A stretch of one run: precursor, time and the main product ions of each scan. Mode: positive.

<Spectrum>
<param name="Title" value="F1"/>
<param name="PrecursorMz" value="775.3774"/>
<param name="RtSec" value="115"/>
<mz>141.1026 169.0969 186.1235 187.1246 214.1182 215.1246 243.1337 305.1836 327.1985 420.2069</mz>
<rel>0.166 0.100 1.000 0.097 0.491 0.104 0.095 0.095 0.141 0.170</rel>
</Spectrum>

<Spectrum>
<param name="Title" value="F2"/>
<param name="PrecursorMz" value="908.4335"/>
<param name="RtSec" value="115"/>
<mz>201.1243 228.1340 229.1169 233.1283 246.1425 286.1050 389.1837 506.2609 507.2536 908.4282</mz>
<rel>0.170 0.151 0.197 0.129 0.393 0.184 0.408 1.000 0.165 0.294</rel>
</Spectrum>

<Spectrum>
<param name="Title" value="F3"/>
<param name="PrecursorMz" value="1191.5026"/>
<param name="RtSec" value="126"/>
<mz>337.2515 462.2667 463.2699 480.2770 481.2804 498.2870 499.2911 516.2975 1013.5771 1031.5867</mz>
<rel>0.120 1.000 0.272 0.657 0.202 0.604 0.184 0.153 0.096 0.103</rel>
</Spectrum>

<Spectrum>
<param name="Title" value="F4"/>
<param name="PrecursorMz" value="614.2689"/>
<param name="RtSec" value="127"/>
<mz>126.0212 208.0636 227.1419 319.2415 337.2516 338.2548 462.2662 463.2693 464.2673 480.2754</mz>
<rel>0.105 0.111 0.103 0.130 0.421 0.124 1.000 0.314 0.085 0.156</rel>
</Spectrum>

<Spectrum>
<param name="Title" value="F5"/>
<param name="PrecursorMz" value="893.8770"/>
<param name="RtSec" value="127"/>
<mz>337.2510 462.2660 463.2703 464.2667 478.2620 480.2756 481.2798 498.2863 499.2899 516.2978</mz>
<rel>0.221 1.000 0.283 0.111 0.056 0.469 0.171 0.228 0.083 0.059</rel>
</Spectrum>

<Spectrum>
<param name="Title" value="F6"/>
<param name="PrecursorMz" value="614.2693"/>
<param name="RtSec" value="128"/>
<mz>126.0213 209.1329 227.1424 319.2412 337.2516 338.2547 462.2654 463.2680 464.2681 480.2749</mz>
<rel>0.181 0.087 0.115 0.121 0.474 0.135 1.000 0.336 0.104 0.164</rel>
</Spectrum>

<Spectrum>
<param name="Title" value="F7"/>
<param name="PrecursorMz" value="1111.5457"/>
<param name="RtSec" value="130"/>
<mz>337.2514 462.2666 463.2697 464.2654 480.2757 481.2797 482.2788 498.2868 499.2909 516.2995</mz>
<rel>0.169 1.000 0.246 0.068 0.692 0.191 0.064 0.406 0.128 0.092</rel>
</Spectrum>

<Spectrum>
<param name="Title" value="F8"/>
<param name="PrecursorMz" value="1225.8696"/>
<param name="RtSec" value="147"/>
<mz>337.2514 355.2631 356.2659 373.2735 374.2763 375.2797 391.2831 392.2865 817.5797 818.5847</mz>
<rel>0.051 0.708 0.171 1.000 0.245 0.031 0.163 0.048 0.060 0.030</rel>
</Spectrum>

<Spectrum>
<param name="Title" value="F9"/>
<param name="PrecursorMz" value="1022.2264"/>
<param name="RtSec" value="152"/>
<mz>159.1159 337.2517 355.2629 356.2662 373.2734 374.2762 375.2787 391.2837 392.2866 817.5809</mz>
<rel>0.024 0.068 0.601 0.145 1.000 0.218 0.029 0.661 0.156 0.040</rel>
</Spectrum>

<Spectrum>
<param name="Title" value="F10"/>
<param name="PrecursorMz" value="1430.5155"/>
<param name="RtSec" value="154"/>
<mz>337.2507 355.2620 356.2660 373.2730 374.2762 375.2777 391.2834 392.2868 817.5791 818.5832</mz>
<rel>0.062 0.470 0.112 1.000 0.323 0.052 1.000 0.271 0.240 0.133</rel>
</Spectrum>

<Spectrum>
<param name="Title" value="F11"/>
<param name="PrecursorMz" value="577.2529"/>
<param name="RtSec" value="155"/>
<mz>165.0160 166.0839 168.1012 180.1021 181.0476 304.1198 450.1528 452.0979 452.1703 453.1734</mz>
<rel>0.076 0.187 0.202 0.104 0.078 0.087 0.196 0.075 1.000 0.211</rel>
</Spectrum>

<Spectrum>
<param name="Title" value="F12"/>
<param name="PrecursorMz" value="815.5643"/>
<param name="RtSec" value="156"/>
<mz>335.2365 353.2466 354.2498 355.2622 356.2648 371.2566 373.2726 374.2761 389.2676 407.2787</mz>
<rel>0.215 0.608 0.196 0.772 0.156 0.501 1.000 0.259 0.370 0.194</rel>
</Spectrum>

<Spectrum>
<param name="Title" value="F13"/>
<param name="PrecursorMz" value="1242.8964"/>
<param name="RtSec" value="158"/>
<mz>355.2632 373.2748 374.2774 391.2839 426.3215 427.3241 431.2762 799.5702 817.5832 818.5853</mz>
<rel>0.106 1.000 0.232 0.088 0.330 0.075 0.029 0.036 0.221 0.099</rel>
</Spectrum>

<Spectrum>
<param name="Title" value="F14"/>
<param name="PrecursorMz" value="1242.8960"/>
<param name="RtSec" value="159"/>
<mz>355.2631 356.2657 373.2740 374.2769 391.2834 426.3210 427.3235 431.2764 817.5815 818.5854</mz>
<rel>0.235 0.052 1.000 0.239 0.100 0.484 0.123 0.056 0.281 0.131</rel>
</Spectrum>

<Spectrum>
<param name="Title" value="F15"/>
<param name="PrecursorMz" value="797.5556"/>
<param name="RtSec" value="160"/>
<mz>245.1526 337.2503 353.2470 355.2631 356.2657 371.2561 373.2729 374.2761 389.2681 390.2714</mz>
<rel>0.054 0.084 0.175 1.000 0.279 0.112 0.686 0.198 0.159 0.058</rel>
</Spectrum>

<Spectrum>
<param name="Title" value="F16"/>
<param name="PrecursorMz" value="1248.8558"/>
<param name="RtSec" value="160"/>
<mz>355.2613 356.2661 373.2731 374.2758 426.3206 427.3245 431.2754 432.2795 818.5814 839.5649</mz>
<rel>0.315 0.191 0.795 0.660 0.388 0.348 1.000 0.344 0.266 0.270</rel>
</Spectrum>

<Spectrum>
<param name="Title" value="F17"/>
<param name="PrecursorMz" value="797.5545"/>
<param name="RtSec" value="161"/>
<mz>245.1534 337.2512 353.2467 355.2624 356.2656 357.2740 371.2553 373.2728 374.2739 389.2660</mz>
<rel>0.056 0.063 0.167 1.000 0.212 0.095 0.088 0.525 0.124 0.149</rel>
</Spectrum>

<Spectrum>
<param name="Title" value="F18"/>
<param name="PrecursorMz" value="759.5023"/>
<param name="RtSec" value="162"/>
<mz>184.0722 305.2088 319.1917 333.2045 337.2494 355.1937 355.2620 356.2662 373.2725 374.2729</mz>
<rel>0.294 0.164 0.089 0.110 0.073 0.094 1.000 0.262 0.506 0.101</rel>
</Spectrum>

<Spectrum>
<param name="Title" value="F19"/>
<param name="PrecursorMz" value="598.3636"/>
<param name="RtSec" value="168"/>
<mz>124.0748 180.1020 181.1050 182.1071 303.1695 304.1724 305.1766 345.1770 470.2623 471.2657</mz>
<rel>0.039 1.000 0.224 0.042 0.132 0.060 0.032 0.025 0.026 0.018</rel>
</Spectrum>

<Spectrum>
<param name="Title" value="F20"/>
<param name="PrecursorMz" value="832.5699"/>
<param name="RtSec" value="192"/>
<mz>216.0620 268.2630 299.2575 300.2609 301.2597 379.2218 422.2668 423.2661 440.2763 441.2784</mz>
<rel>0.044 0.054 1.000 0.213 0.040 0.095 0.193 0.048 0.527 0.132</rel>
</Spectrum>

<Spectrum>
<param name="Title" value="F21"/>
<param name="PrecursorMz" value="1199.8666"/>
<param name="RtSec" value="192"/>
<mz>357.2765 415.2822 416.2851 417.2882 433.2919 434.2953 435.2967 807.5732 808.5742 809.5776</mz>
<rel>0.011 1.000 0.251 0.036 0.226 0.056 0.011 0.135 0.082 0.021</rel>
</Spectrum>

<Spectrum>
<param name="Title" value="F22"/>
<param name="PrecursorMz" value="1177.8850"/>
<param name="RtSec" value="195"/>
<mz>339.2679 357.2793 358.2820 359.2841 375.2887 376.2924 393.2986 767.5804 785.5899 786.5943</mz>
<rel>0.044 1.000 0.201 0.024 0.130 0.033 0.011 0.016 0.080 0.039</rel>
</Spectrum>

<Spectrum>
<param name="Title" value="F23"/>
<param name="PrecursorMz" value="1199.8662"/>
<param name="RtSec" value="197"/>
<mz>413.2647 414.2680 415.2813 416.2843 417.2885 433.2909 434.2949 807.5715 808.5770 809.5779</mz>
<rel>0.175 0.046 1.000 0.266 0.048 0.258 0.078 0.179 0.098 0.027</rel>
</Spectrum>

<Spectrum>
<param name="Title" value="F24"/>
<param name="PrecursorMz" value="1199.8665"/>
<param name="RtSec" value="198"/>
<mz>184.0713 413.2649 414.2673 415.2812 416.2844 417.2863 433.2931 434.2953 807.5722 808.5763</mz>
<rel>0.030 0.260 0.082 1.000 0.272 0.052 0.315 0.080 0.195 0.085</rel>
</Spectrum>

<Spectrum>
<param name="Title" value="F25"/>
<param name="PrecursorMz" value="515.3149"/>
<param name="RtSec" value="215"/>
<mz>104.1062 146.9815 184.0737 313.2729 314.2749 415.2216 459.2473 460.2501 478.3255 485.7805</mz>
<rel>0.352 0.276 0.052 0.345 0.037 0.040 1.000 0.132 0.057 0.027</rel>
</Spectrum>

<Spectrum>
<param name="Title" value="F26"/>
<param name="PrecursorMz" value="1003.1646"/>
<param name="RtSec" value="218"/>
<mz>104.1058 184.0730 459.2468 460.2484 496.3398 497.3433 518.3209 519.3243 991.6703 992.6720</mz>
<rel>0.390 0.358 0.245 0.076 1.000 0.283 0.751 0.230 0.149 0.096</rel>
</Spectrum>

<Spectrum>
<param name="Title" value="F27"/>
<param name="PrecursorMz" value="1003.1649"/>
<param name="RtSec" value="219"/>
<mz>104.1062 184.0722 459.2455 478.3293 496.3390 497.3411 518.3209 519.3232 991.6634 992.6755</mz>
<rel>0.368 0.385 0.264 0.063 1.000 0.300 0.704 0.184 0.107 0.074</rel>
</Spectrum>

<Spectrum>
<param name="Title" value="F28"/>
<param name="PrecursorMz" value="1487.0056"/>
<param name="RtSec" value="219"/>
<mz>104.1066 184.0720 496.3399 497.3429 498.3458 510.3536 518.3203 991.6715 992.6749 993.6795</mz>
<rel>0.119 0.146 1.000 0.292 0.063 0.044 0.079 0.469 0.198 0.064</rel>
</Spectrum>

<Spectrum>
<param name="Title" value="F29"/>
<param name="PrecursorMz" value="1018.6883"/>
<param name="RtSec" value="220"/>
<mz>104.1058 184.0731 185.0765 496.3386 497.3417 518.3193 519.3242 522.3540 523.3581 1018.6895</mz>
<rel>0.127 1.000 0.076 0.540 0.172 0.122 0.087 0.332 0.121 0.069</rel>
</Spectrum>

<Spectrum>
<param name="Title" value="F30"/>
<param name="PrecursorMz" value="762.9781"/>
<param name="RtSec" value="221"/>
<mz>104.1060 184.0733 185.0761 313.2721 459.2455 496.3339 515.3172 515.8129 518.3169 519.3242</mz>
<rel>0.205 1.000 0.076 0.043 0.122 0.041 0.066 0.031 0.114 0.026</rel>
</Spectrum>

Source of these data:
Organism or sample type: Mus musculus
Mass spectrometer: impact
Material: feces
Genotype: ApoE knockout
Project: ApoE-Knockout Mice Hypoxia Antibiotics
